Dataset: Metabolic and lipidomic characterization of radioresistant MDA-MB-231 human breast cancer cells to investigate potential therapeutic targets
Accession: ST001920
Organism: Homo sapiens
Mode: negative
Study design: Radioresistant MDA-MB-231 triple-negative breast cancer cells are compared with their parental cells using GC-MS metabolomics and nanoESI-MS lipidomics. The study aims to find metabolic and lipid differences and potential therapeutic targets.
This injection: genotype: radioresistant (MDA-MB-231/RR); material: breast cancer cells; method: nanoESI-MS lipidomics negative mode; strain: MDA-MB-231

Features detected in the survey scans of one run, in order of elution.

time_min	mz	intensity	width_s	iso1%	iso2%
0.47	762.3	3.4e3	4	-	-
0.47	1055.9	3.2e3	4	-	-
0.47	1012.6	3.1e3	13	87	-
0.47	837.6	3.1e3	6	-	-
0.47	578.1	6.8e3	6	-	-
0.47	790.5	6.0e3	3	57	-
0.47	589.4	3.5e3	4	-	-
0.47	640.1	3.4e3	7	-	-
0.47	746.6	2.7e3	3	-	-
0.47	592.2	6.6e3	11	-	-
0.47	589.9	4.8e3	6	-	-
0.47	587.9	4.6e3	13	-	-
0.47	598.0	4.5e3	7	-	-
0.47	750.4	3.9e3	4	66	-
0.47	575.4	2.7e3	2	-	-
0.47	613.0	6.3e3	12	-	-
0.47	596.5	6.1e3	1	-	-
0.47	810.4	4.6e3	2	-	-
0.47	834.7	4.4e3	4	-	-
0.47	617.2	3.9e3	8	-	-
0.47	883.6	3.5e3	8	-	-
0.47	635.0	3.0e3	8	-	-
0.47	549.6	2.9e3	4	-	-
0.47	607.0	6.2e3	6	-	-
0.47	595.6	4.6e3	4	-	-
0.47	1040.8	3.7e3	6	-	-
0.47	809.7	3.6e3	10	-	-
0.47	640.0	3.6e3	6	-	-
0.47	1056.8	3.0e3	3	-	-
0.47	818.0	2.9e3	1	-	-
0.47	861.4	2.8e3	3	-	-
0.48	568.1	6.6e3	11	-	-
0.48	594.9	4.4e3	5	-	-
0.48	834.4	4.3e3	6	-	-
0.48	557.2	3.8e3	4	-	-
0.48	616.6	3.5e3	1	-	-
0.48	835.6	5.2e3	3	-	-
0.48	511.1	4.4e3	5	-	-
0.48	718.6	6.6e3	4	59	-
0.48	887.6	6.5e3	5	-	-
